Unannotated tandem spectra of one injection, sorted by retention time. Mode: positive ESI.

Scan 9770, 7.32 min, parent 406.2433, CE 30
# Product m/z, height %
88.113, 100
116.922, 81
147.728, 64
149.938, 61

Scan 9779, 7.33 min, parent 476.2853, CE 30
# Product m/z, height %
59.060, 50
88.112, 100
105.920, 44
138.293, 44
177.621, 43

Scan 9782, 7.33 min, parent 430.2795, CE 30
# Product m/z, height %
54.763, 42
56.532, 38
56.557, 35
67.511, 35
85.392, 38
88.112, 100
112.341, 38
149.341, 37
235.502, 35
342.845, 38

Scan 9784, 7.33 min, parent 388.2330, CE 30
# Product m/z, height %
53.204, 15
88.112, 100
220.743, 18
255.389, 16

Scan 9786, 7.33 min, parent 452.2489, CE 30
# Product m/z, height %
61.494, 66
77.119, 67
84.127, 66
84.968, 65
94.499, 64
178.546, 68
239.148, 100
359.579, 70
372.033, 64

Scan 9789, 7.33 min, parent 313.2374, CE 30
# Product m/z, height %
58.362, 87
164.093, 97
181.229, 97
253.466, 92
308.910, 100

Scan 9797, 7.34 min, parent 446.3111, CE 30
# Product m/z, height %
56.093, 29
88.112, 100
112.232, 29
123.867, 27
238.608, 28

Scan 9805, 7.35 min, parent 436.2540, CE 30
# Product m/z, height %
52.940, 10
71.085, 17
149.023, 100
167.035, 25
199.850, 10

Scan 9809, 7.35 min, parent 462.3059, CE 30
# Product m/z, height %
59.060, 60
88.112, 94
102.127, 100
111.998, 48
120.047, 52
314.671, 42

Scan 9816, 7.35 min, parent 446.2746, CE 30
# Product m/z, height %
50.639, 26
51.542, 23
54.290, 23
88.112, 100
91.113, 23
92.505, 21
102.128, 42
131.588, 23
142.348, 21

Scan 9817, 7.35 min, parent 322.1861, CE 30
# Product m/z, height %
112.949, 100
298.534, 99
299.494, 95
307.515, 100

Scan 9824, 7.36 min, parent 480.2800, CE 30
# Product m/z, height %
59.060, 76
88.112, 100
172.803, 67
294.248, 75
461.760, 71
467.932, 77

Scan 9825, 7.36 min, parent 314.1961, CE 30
# Product m/z, height %
54.548, 79
63.583, 99
67.116, 100
82.212, 82
90.174, 79
112.449, 82
128.187, 81
158.832, 86
168.096, 91
182.045, 85

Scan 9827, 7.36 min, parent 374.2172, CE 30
# Product m/z, height %
57.885, 41
88.112, 100
153.090, 36
211.333, 44
310.758, 42

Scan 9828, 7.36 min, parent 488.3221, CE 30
# Product m/z, height %
54.912, 46
88.112, 100
102.127, 40
114.083, 40
192.980, 53
260.194, 42
397.912, 41

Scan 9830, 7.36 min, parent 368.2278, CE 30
# Product m/z, height %
88.112, 85
115.013, 100
334.650, 93

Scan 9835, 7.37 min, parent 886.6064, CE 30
# Product m/z, height %
184.073, 100
231.169, 10

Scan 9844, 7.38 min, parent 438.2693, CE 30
# Product m/z, height %
89.060, 100
94.894, 59
101.002, 53
133.086, 89
137.942, 53
174.053, 59
274.926, 61
275.275, 61

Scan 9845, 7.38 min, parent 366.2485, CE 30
# Product m/z, height %
51.025, 24
88.954, 23
108.967, 23
113.946, 22
147.047, 26
172.004, 22
187.116, 25
238.017, 25
284.295, 100
339.876, 24

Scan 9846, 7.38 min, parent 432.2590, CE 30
# Product m/z, height %
59.060, 22
88.112, 100
144.152, 19
348.228, 21

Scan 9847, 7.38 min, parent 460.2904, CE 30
# Product m/z, height %
59.060, 35
88.112, 65
102.128, 36
119.085, 49
159.066, 100
383.313, 38

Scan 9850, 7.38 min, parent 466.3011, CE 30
# Product m/z, height %
97.065, 100
101.029, 58
132.067, 58
178.051, 59
416.405, 55

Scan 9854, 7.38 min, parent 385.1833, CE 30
# Product m/z, height %
88.112, 100
88.861, 54
97.064, 83
109.065, 97
250.176, 47
252.288, 49
327.790, 44

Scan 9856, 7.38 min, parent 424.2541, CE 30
# Product m/z, height %
67.657, 95
207.848, 79
316.483, 100

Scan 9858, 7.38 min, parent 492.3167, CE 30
# Product m/z, height %
59.060, 62
63.937, 46
74.096, 51
88.112, 63
97.040, 40
102.128, 100
123.080, 43
137.096, 59
439.465, 49

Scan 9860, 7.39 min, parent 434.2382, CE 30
# Product m/z, height %
71.955, 32
88.112, 100
327.598, 40

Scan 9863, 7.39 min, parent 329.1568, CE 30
# Product m/z, height %
57.396, 68
76.104, 80
111.575, 90
255.121, 100

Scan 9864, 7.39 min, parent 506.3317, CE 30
# Product m/z, height %
59.060, 35
88.112, 100
97.065, 40
99.043, 31
155.092, 36

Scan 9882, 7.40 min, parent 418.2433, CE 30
# Product m/z, height %
88.112, 100
99.044, 46
101.859, 34
102.128, 42
123.081, 56
184.083, 38

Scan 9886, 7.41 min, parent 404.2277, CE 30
# Product m/z, height %
68.911, 34
79.011, 35
79.543, 33
88.112, 100
127.329, 37
186.641, 33
216.740, 41

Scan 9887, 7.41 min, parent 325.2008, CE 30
# Product m/z, height %
65.259, 99
185.131, 100
194.962, 98
312.484, 91

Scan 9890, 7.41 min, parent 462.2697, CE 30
# Product m/z, height %
59.060, 51
88.112, 100
97.065, 52
102.128, 45
123.080, 33
169.085, 30
185.009, 29

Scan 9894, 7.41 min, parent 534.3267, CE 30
# Product m/z, height %
59.060, 97
81.038, 84
88.112, 91
316.085, 94
486.018, 100

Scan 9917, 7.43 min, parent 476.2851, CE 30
# Product m/z, height %
59.061, 66
88.112, 100
97.065, 70
308.375, 63

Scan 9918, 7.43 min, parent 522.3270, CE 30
# Product m/z, height %
59.060, 81
88.112, 100
93.028, 72
99.044, 99
324.707, 77

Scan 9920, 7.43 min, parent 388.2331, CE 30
# Product m/z, height %
58.751, 15
65.780, 15
88.112, 100
88.763, 16
108.415, 22
193.320, 15
216.238, 16
220.180, 16

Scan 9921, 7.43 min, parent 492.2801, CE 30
# Product m/z, height %
59.060, 75
97.065, 47
102.128, 100
123.081, 50
145.963, 38

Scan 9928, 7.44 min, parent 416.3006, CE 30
# Product m/z, height %
88.112, 100
114.154, 27
363.931, 26
390.815, 27

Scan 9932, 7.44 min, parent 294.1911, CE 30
# Product m/z, height %
78.168, 93
98.062, 86
110.766, 88
113.901, 92
141.717, 96
197.584, 100
275.897, 97

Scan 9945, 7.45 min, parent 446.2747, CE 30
# Product m/z, height %
69.959, 19
88.112, 100
97.043, 20
107.934, 18
428.193, 21

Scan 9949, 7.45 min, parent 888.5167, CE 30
# Product m/z, height %
119.085, 100
133.065, 23
184.073, 12
213.774, 8
263.129, 16
279.124, 20
363.172, 18
375.171, 12
413.947, 10

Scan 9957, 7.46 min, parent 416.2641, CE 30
# Product m/z, height %
59.729, 28
88.112, 100
103.785, 25
121.380, 26

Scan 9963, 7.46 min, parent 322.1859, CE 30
# Product m/z, height %
83.185, 93
97.725, 99
126.672, 92
183.612, 98
200.188, 100
209.603, 97

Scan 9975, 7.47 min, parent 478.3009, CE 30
# Product m/z, height %
65.142, 10
78.165, 9
88.112, 100
180.699, 11
300.866, 10

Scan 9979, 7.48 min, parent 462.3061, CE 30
# Product m/z, height %
88.112, 100
94.133, 34
97.065, 59
102.128, 66
119.087, 36
175.135, 41
228.284, 41
372.386, 36

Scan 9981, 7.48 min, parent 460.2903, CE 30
# Product m/z, height %
55.054, 25
59.061, 34
88.112, 98
119.085, 56
159.065, 100
316.924, 29
383.317, 34

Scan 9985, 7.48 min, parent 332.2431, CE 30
# Product m/z, height %
68.095, 72
88.112, 100
109.064, 59
112.151, 64
145.164, 64
169.086, 92
275.024, 68
279.156, 80

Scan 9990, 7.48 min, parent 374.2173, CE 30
# Product m/z, height %
74.096, 66
81.028, 34
88.112, 100
193.969, 32
200.867, 36

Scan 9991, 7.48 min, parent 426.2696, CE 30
# Product m/z, height %
88.112, 100
97.064, 68
102.127, 54
149.149, 64
219.120, 65
369.969, 59

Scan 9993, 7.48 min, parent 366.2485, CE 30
# Product m/z, height %
88.112, 14
209.139, 13
284.295, 100
297.909, 13
304.324, 12

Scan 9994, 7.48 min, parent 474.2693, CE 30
# Product m/z, height %
59.060, 51
76.877, 34
85.038, 37
88.112, 100
102.128, 40
114.013, 34

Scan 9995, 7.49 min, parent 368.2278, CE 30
# Product m/z, height %
50.949, 86
55.891, 100
83.348, 90
91.881, 85
113.400, 76

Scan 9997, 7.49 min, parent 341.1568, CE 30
# Product m/z, height %
90.979, 76
97.891, 81
113.059, 75
209.079, 100
333.292, 88

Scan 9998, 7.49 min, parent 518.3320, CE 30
# Product m/z, height %
74.082, 46
79.107, 41
88.112, 100
154.167, 39

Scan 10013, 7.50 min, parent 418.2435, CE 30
# Product m/z, height %
74.096, 43
88.112, 100
88.891, 34
99.044, 58
324.290, 42

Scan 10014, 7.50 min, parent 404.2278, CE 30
# Product m/z, height %
88.112, 100
90.193, 29
99.044, 43
115.681, 29
225.192, 35

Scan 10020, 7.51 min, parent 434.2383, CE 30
# Product m/z, height %
74.096, 56
81.070, 38
88.112, 100
102.893, 39
236.887, 44
304.242, 40
365.798, 39

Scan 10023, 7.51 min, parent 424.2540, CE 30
# Product m/z, height %
57.333, 90
60.887, 83
228.335, 88
297.736, 100
370.753, 96

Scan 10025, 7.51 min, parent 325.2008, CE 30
# Product m/z, height %
53.993, 83
59.511, 87
103.743, 86
169.086, 100
187.400, 79
250.270, 90

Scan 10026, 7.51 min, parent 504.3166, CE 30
# Product m/z, height %
59.060, 43
85.109, 33
88.112, 100
97.065, 39
158.109, 38
369.769, 38

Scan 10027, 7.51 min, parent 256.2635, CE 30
# Product m/z, height %
111.044, 20
152.153, 17
214.780, 16
256.263, 100

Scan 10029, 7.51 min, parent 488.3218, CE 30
# Product m/z, height %
57.939, 26
88.112, 100
97.064, 34
367.102, 35
424.749, 32

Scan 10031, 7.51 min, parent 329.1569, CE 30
# Product m/z, height %
59.061, 71
73.029, 68
88.112, 69
233.892, 57
310.988, 74
329.156, 100

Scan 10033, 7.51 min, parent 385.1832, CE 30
# Product m/z, height %
88.112, 91
97.065, 100
123.041, 65
200.775, 58

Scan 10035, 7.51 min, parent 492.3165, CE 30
# Product m/z, height %
79.074, 32
88.112, 56
102.128, 100
109.027, 30
277.819, 39
404.675, 28

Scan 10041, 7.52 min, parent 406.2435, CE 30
# Product m/z, height %
68.247, 39
88.112, 100
91.109, 36
225.284, 36

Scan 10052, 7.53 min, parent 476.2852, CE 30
# Product m/z, height %
88.112, 100
169.085, 59
226.143, 55
379.152, 54

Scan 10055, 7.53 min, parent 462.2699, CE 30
# Product m/z, height %
59.060, 51
88.112, 100
99.044, 60
102.128, 43
119.993, 40

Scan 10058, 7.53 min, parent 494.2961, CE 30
# Product m/z, height %
224.843, 100
264.840, 85
270.209, 84
358.298, 87

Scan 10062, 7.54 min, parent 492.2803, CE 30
# Product m/z, height %
55.977, 47
59.060, 85
72.959, 44
73.093, 43
76.894, 48
88.112, 92
102.128, 100
233.284, 49
444.249, 61
450.293, 53

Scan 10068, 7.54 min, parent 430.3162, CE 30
# Product m/z, height %
88.112, 100
116.015, 33
199.901, 33
226.158, 32

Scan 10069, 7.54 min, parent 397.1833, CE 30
# Product m/z, height %
56.063, 14
100.040, 11
133.076, 100
157.051, 13

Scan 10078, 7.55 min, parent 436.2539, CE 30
# Product m/z, height %
149.023, 100
167.034, 23
367.148, 11
429.256, 13

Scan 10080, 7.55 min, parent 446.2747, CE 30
# Product m/z, height %
88.112, 100
103.110, 21
139.875, 23
155.029, 21
204.041, 26
248.062, 24
427.167, 22

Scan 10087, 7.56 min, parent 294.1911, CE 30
# Product m/z, height %
57.070, 81
96.858, 83
151.979, 100
219.156, 80

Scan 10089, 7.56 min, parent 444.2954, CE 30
# Product m/z, height %
88.112, 100
102.128, 45
103.729, 33

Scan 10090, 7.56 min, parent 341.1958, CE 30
# Product m/z, height %
88.111, 100

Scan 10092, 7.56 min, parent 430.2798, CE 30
# Product m/z, height %
52.825, 34
88.112, 100
241.934, 34
290.202, 36

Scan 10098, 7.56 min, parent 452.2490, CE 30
# Product m/z, height %
77.061, 81
120.885, 98
166.167, 78
239.148, 85
259.868, 90
345.155, 100

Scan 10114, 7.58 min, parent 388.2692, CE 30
# Product m/z, height %
88.112, 100

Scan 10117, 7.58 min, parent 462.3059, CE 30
# Product m/z, height %
50.907, 37
59.060, 44
69.955, 42
88.112, 100
97.064, 60
102.127, 58
123.082, 35

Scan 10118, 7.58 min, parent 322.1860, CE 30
# Product m/z, height %
51.552, 81
55.441, 88
79.370, 90
124.763, 83
140.913, 94
184.498, 85
221.877, 96
229.930, 91
245.345, 100

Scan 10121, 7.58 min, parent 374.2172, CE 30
# Product m/z, height %
59.060, 49
74.096, 49
88.112, 100
111.044, 45
332.258, 39

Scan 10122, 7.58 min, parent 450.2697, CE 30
# Product m/z, height %
59.061, 42
82.117, 34
88.112, 100
92.957, 28
300.074, 29

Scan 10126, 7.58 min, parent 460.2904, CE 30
# Product m/z, height %
88.112, 80
119.085, 59
159.066, 100
201.124, 33
383.315, 60

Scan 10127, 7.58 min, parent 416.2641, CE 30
# Product m/z, height %
82.190, 47
88.112, 100
89.745, 52
224.817, 47
291.049, 50

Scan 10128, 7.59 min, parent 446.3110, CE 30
# Product m/z, height %
67.788, 24
71.816, 20
88.112, 100
141.959, 27
143.406, 23
165.643, 21
166.557, 23
207.856, 23

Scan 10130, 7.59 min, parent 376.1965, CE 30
# Product m/z, height %
59.147, 48
63.026, 43
66.863, 39
88.112, 100
99.043, 41
155.314, 50
189.557, 48
200.465, 46

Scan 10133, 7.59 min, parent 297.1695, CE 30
# Product m/z, height %
71.769, 94
81.409, 88
156.238, 100
170.449, 97

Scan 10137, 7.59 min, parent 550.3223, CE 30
# Product m/z, height %
59.060, 92
62.706, 80
68.352, 80
103.234, 84
104.616, 78
138.827, 100
147.787, 81
180.947, 84

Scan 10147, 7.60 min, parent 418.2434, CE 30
# Product m/z, height %
88.112, 100
172.832, 48
193.136, 42
209.203, 50
230.030, 53
255.003, 51
267.942, 51
267.984, 47

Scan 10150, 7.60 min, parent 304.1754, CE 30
# Product m/z, height %
76.956, 91
123.118, 96
127.075, 100
213.966, 89

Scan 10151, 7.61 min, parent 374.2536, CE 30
# Product m/z, height %
59.060, 48
74.096, 38
88.112, 100
102.952, 35
110.911, 34
113.060, 38
283.177, 32
296.122, 38
296.788, 30

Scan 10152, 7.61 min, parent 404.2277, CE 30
# Product m/z, height %
54.056, 36
66.026, 40
88.112, 100
96.107, 40

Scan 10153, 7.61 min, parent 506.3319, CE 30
# Product m/z, height %
88.112, 100
141.008, 28
147.865, 29
331.301, 30

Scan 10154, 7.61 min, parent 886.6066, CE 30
# Product m/z, height %
109.924, 3
119.086, 4
141.847, 3
184.073, 100
611.293, 3
828.577, 5

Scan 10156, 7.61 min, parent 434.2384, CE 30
# Product m/z, height %
74.096, 58
74.918, 58
88.112, 100
88.684, 56
101.313, 70
141.567, 58

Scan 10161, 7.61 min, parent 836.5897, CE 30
# Product m/z, height %
184.052, 4
184.073, 100
653.504, 3
836.586, 3

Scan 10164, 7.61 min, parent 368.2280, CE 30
# Product m/z, height %
69.891, 100
73.987, 83
191.837, 88
298.925, 92

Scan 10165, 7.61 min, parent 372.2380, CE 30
# Product m/z, height %
61.925, 24
88.112, 100
223.074, 27
268.032, 25

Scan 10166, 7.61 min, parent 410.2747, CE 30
# Product m/z, height %
63.332, 95
66.764, 94
71.124, 90
78.030, 78
107.285, 87
141.871, 91
300.003, 100

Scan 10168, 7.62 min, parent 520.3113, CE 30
# Product m/z, height %
55.914, 73
55.929, 81
88.112, 100
153.166, 69

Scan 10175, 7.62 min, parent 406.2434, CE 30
# Product m/z, height %
53.954, 49
88.112, 100
96.030, 47
191.785, 48

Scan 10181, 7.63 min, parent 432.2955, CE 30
# Product m/z, height %
54.716, 26
88.112, 100
93.888, 25
100.891, 26
146.348, 25
207.607, 27

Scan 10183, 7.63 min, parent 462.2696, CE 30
# Product m/z, height %
59.060, 63
88.112, 100
102.128, 67
179.174, 57
397.831, 75

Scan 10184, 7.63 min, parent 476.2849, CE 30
# Product m/z, height %
59.060, 100
102.127, 71
188.069, 69
269.262, 72
372.851, 75

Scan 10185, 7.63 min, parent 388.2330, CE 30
# Product m/z, height %
51.843, 32
74.097, 39
88.112, 100
104.808, 29
105.212, 29
297.065, 31

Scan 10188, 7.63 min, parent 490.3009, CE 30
# Product m/z, height %
88.112, 100
120.096, 38
183.176, 38
435.162, 50

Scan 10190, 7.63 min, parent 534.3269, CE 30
# Product m/z, height %
88.112, 98
117.844, 94
493.054, 100
524.644, 93

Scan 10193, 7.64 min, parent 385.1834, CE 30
# Product m/z, height %
62.959, 54
88.112, 100
103.038, 55
177.214, 58

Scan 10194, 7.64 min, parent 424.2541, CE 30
# Product m/z, height %
58.274, 78
82.319, 75
85.304, 76
89.473, 100
105.354, 87
197.353, 85
231.054, 75

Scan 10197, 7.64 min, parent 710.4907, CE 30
# Product m/z, height %
89.656, 55
112.050, 43
149.307, 43
298.477, 43
591.357, 53
647.427, 100

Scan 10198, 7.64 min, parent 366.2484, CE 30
# Product m/z, height %
56.081, 66
284.295, 100

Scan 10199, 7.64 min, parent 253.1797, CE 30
# Product m/z, height %
56.991, 87
73.071, 86
82.388, 97
145.932, 100

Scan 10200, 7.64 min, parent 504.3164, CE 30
# Product m/z, height %
60.815, 42
88.112, 100
102.127, 45
167.408, 46
445.206, 47

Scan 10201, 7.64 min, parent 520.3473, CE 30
# Product m/z, height %
88.112, 100
106.633, 66
117.374, 52
189.042, 46
425.742, 50

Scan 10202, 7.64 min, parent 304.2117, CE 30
# Product m/z, height %
55.971, 78
199.999, 100

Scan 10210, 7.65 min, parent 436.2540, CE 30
# Product m/z, height %
71.086, 15
149.023, 100
155.919, 14
167.034, 18

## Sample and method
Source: Caenorhabditis elegans
MS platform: Thermo Orbitrap ID-X Tribrid
Method: positive mode lipidomics, C18
Genotype: osm-8(dr170) mutant
Medium: NGM plates with OP50, 51 mM NaCl
Material: whole worms (day 1 adults)
Time: day 1 adult
This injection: sample source: C.Elegans tissue
Project: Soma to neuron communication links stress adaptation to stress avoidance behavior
